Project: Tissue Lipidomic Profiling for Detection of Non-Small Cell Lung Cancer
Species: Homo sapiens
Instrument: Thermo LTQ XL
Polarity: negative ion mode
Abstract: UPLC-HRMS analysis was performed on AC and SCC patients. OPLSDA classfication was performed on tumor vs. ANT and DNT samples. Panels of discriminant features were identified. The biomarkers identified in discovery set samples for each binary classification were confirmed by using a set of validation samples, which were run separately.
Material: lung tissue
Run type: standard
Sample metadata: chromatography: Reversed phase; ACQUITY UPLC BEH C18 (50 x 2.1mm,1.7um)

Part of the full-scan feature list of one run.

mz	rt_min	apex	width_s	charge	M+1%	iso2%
144.8967	15.34	3.3e4	11	-	-	-
787.1897	15.36	4.6e4	20	-	-	-
169.0511	15.36	4.5e4	23	-	-	-
182.0786	15.36	3.9e4	18	-	-	-
176.0457	15.36	3.4e4	19	-	-	-
262.9785	15.36	3.0e4	21	-	-	-
200.9544	15.36	2.8e4	9	-	-	-
291.0340	15.36	2.7e4	9	-	-	-
250.8471	15.38	3.4e4	13	-	-	-
173.0459	15.40	5.1e4	16	-	-	-
222.0279	15.40	4.5e4	16	-	-	-
230.8998	15.40	4.3e4	21	-	-	-
436.0326	15.40	4.2e4	29	-	-	-
184.0511	15.40	3.7e4	8	-	-	-
188.9413	15.40	2.8e4	8	-	-	-
819.2001	15.42	5.2e4	9	-	-	-
535.0432	15.42	5.0e4	8	-	-	-
149.0234	15.42	4.1e4	12	-	-	-
292.9873	15.42	3.1e4	9	-	-	-
397.0571	15.44	5.4e4	51	-	-	-
178.9482	15.44	3.5e4	12	-	-	-
455.0611	15.48	4.9e4	13	-	-	-
295.0822	15.50	5.6e4	9	-	-	-
229.0254	15.50	5.0e4	17	-	-	-
218.9820	15.50	4.5e4	8	-	-	-
442.8947	15.50	4.4e4	20	-	-	-
104.9526	15.50	3.8e4	20	-	-	-
451.0190	15.50	3.7e4	13	-	-	-
145.0397	15.50	3.6e4	7	-	-	-
149.0445	15.52	5.5e4	51	-	-	-
248.9535	15.52	4.6e4	40	-	-	-
333.9386	15.52	4.5e4	22	-	-	-
167.0355	15.52	3.7e4	28	-	-	-
108.0190	15.52	3.4e4	7	-	-	-
164.0458	15.52	3.3e4	13	-	-	-
172.0509	15.54	5.4e4	76	-	-	-
425.1422	15.54	4.3e4	10	-	-	-
155.0353	15.54	4.0e4	7	-	-	-
347.9768	15.54	3.7e4	23	-	-	-
175.9588	15.54	3.7e4	15	-	-	-
130.0498	15.54	2.7e4	5	-	-	-
136.0506	15.56	4.8e4	15	-	-	-
924.9808	15.56	4.5e4	8	-	-	-
189.0299	15.56	4.0e4	20	-	-	-
417.1256	15.56	3.8e4	12	-	-	-
405.0809	15.56	3.4e4	13	-	-	-
323.0600	15.56	3.2e4	8	-	-	-
681.3174	15.56	2.8e4	12	-	-	-
331.9730	15.58	5.4e4	22	-	-	-
265.0549	15.58	5.0e4	26	-	-	-
381.0990	15.58	4.9e4	35	-	-	-
539.1182	15.58	4.7e4	13	-	-	-
164.0345	15.58	4.6e4	6	-	-	-
173.0460	15.58	4.0e4	21	-	-	-
203.0598	15.58	3.6e4	13	-	-	-
135.0440	15.58	2.7e4	13	-	-	-
550.0247	15.60	4.5e4	8	-	-	-
235.0627	15.60	4.3e4	12	-	-	-
353.2007	15.60	4.3e4	15	-	-	-
139.0138	15.60	3.8e4	23	-	-	-
294.9516	15.60	3.0e4	10	-	-	-
472.1322	15.60	3.0e4	8	-	-	-
255.9294	15.62	4.7e4	30	-	-	-
178.8878	15.62	4.5e4	30	-	-	-
310.0897	15.62	4.0e4	34	-	-	-
163.0507	15.62	3.1e4	7	-	-	-
341.0821	15.64	5.2e4	7	-	-	-
159.0657	15.64	4.4e4	34	-	-	-
204.0299	15.64	3.5e4	8	-	-	-
323.9098	15.64	3.1e4	15	-	-	-
534.9233	15.65	5.2e4	39	-	-	-
123.0188	15.65	4.7e4	17	-	-	-
340.2038	15.65	4.5e4	13	-	-	-
305.9521	15.65	4.2e4	8	-	-	-
530.1783	15.65	4.1e4	14	-	-	-
183.0666	15.65	3.5e4	14	-	-	-
348.9579	15.67	5.4e4	17	-	-	-
193.0347	15.67	4.5e4	31	-	-	-
459.1363	15.67	3.7e4	10	-	-	-
177.0297	15.67	2.9e4	17	-	-	-
140.8989	15.69	4.7e4	12	-	-	-
229.9158	15.69	4.5e4	14	-	-	-
181.0859	15.71	5.1e4	11	-	-	-
462.0647	15.71	4.6e4	19	-	-	-
162.0301	15.71	3.9e4	19	-	-	-
135.0553	15.71	3.3e4	11	-	-	-
508.0139	15.73	5.2e4	34	-	-	-
463.0452	15.73	4.4e4	8	-	-	-
520.9916	15.73	4.3e4	16	-	-	-
316.7394	15.73	3.9e4	24	-	-	-
216.8793	15.73	3.8e4	8	-	-	-
400.9095	15.73	2.7e4	11	-	-	-
111.0075	15.75	4.9e4	55	-	-	-
225.0615	15.75	3.7e4	12	-	-	-
339.0938	15.75	3.1e4	8	-	-	-
298.8876	15.77	5.5e4	38	-	-	-
134.8935	15.77	4.9e4	21	-	-	-
280.9974	15.77	4.7e4	47	-	-	-
246.8526	15.77	4.6e4	23	-	-	-
151.0391	15.77	3.8e4	12	-	-	-
326.1879	15.79	4.6e4	9	-	-	-
659.0641	15.79	4.3e4	19	-	-	-
154.0137	15.81	5.2e4	95	-	-	-
471.0264	15.81	4.6e4	23	-	-	-
333.9386	15.81	4.5e4	19	-	-	-
132.0192	15.81	4.3e4	24	-	-	-
167.0353	15.81	3.1e4	14	-	-	-
185.0815	15.83	4.1e4	9	-	-	-
340.9361	15.83	4.1e4	17	-	-	-
175.8880	15.83	4.0e4	19	-	-	-
192.0871	15.83	4.0e4	7	-	-	-
425.0714	15.83	3.8e4	8	-	-	-
472.0933	15.85	5.6e4	54	-	-	-
353.2009	15.85	4.4e4	13	-	-	-
255.9223	15.85	4.0e4	17	-	-	-
462.0647	15.85	3.9e4	6	-	-	-
277.0696	15.85	3.4e4	13	-	-	-
112.0028	15.85	2.8e4	11	-	-	-
219.0522	15.87	5.4e4	15	-	-	-
448.0744	15.87	5.3e4	15	-	-	-
571.0198	15.87	5.0e4	34	-	-	-
421.0159	15.87	4.4e4	35	-	-	-
451.0190	15.87	4.3e4	21	-	-	-
106.0398	15.87	4.0e4	19	-	-	-
302.9531	15.87	3.9e4	7	-	-	-
325.0776	15.87	3.8e4	8	-	-	-
147.0272	15.87	3.6e4	8	-	-	-
423.0339	15.87	3.6e4	8	-	-	-
170.0353	15.89	4.9e4	23	-	-	-
343.9258	15.89	4.6e4	9	-	-	-
779.1586	15.89	4.2e4	17	-	-	-
161.0348	15.89	3.7e4	13	-	-	-
136.8619	15.91	4.8e4	8	-	-	-
140.0343	15.91	4.4e4	8	-	-	-
217.0141	15.91	4.1e4	44	-	-	-
341.2808	15.91	4.1e4	23	-	-	-
183.0664	15.91	3.9e4	15	-	-	-
525.0948	15.91	3.8e4	24	-	-	-
120.0555	15.91	3.6e4	29	-	-	-
171.0662	15.91	3.6e4	5	-	-	-
340.2036	15.93	5.6e4	16	-	-	-
452.9237	15.93	4.9e4	67	-	-	-
495.0008	15.93	4.8e4	16	-	-	-
534.9229	15.93	4.8e4	17	-	-	-
341.0821	15.93	4.5e4	14	-	-	-
421.0358	15.93	3.0e4	7	-	-	-
123.9009	15.95	5.4e4	22	-	-	-
229.0253	15.95	5.3e4	10	-	-	-
808.9919	15.95	5.3e4	26	-	-	-
337.2061	15.95	4.2e4	41	-	-	-
532.1781	15.95	4.0e4	13	-	-	-
294.9523	15.97	4.5e4	33	-	-	-
249.0468	15.97	4.5e4	38	-	-	-
160.8412	15.97	3.8e4	13	-	-	-
253.0931	15.97	3.8e4	7	-	-	-
163.0507	15.97	3.7e4	10	-	-	-
186.0304	15.97	3.0e4	5	-	-	-
221.1544	15.98	5.7e4	35	-	-	-
224.9990	15.98	5.7e4	22	-	-	-
308.9167	15.98	5.4e4	27	-	-	-
482.0373	15.98	4.9e4	12	-	-	-
162.8381	15.98	3.2e4	6	-	-	-
249.1152	16.00	4.2e4	12	-	-	-
199.0618	16.00	3.5e4	14	-	-	-
343.9823	16.02	4.6e4	16	-	-	-
169.0510	16.02	4.5e4	7	-	-	-
131.0702	16.02	3.9e4	29	-	-	-
255.9293	16.02	3.8e4	9	-	-	-
453.0169	16.02	3.2e4	12	-	-	-
159.0296	16.02	3.1e4	12	-	-	-
146.9376	16.02	3.0e4	6	-	-	-
173.0459	16.04	5.1e4	43	-	-	-
221.8785	16.04	4.5e4	28	-	-	-
224.8800	16.04	4.3e4	14	-	-	-
106.0398	16.04	4.3e4	9	-	-	-
325.0780	16.04	3.9e4	13	-	-	-
605.1020	16.04	3.8e4	15	-	-	-
265.0876	16.04	3.5e4	16	-	-	-
250.8477	16.04	3.4e4	7	-	-	-
493.0576	16.04	3.3e4	7	-	-	-
204.9565	16.04	2.7e4	9	-	-	-
472.1318	16.06	5.5e4	53	-	-	-
281.9913	16.06	5.0e4	45	-	-	-
163.0140	16.06	5.0e4	31	-	-	-
343.9259	16.06	3.9e4	9	-	-	-
456.0927	16.06	2.3e4	8	-	-	-
139.0030	16.08	4.0e4	56	-	-	-
924.9811	16.08	3.6e4	6	-	-	-
196.9465	16.08	3.4e4	10	-	-	-
175.9588	16.08	3.4e4	14	-	-	-
192.0873	16.08	3.1e4	13	-	-	-
319.0230	16.10	5.3e4	6	-	-	-
121.9428	16.10	4.4e4	29	-	-	-
177.0301	16.10	3.0e4	7	-	-	-
180.0295	16.10	2.7e4	9	-	-	-
230.8998	16.12	5.7e4	9	-	-	-
225.0614	16.12	5.5e4	15	-	-	-
103.9752	16.12	4.0e4	12	-	-	-
239.1288	16.12	2.7e4	9	-	-	-
178.0138	16.14	5.5e4	46	-	-	-
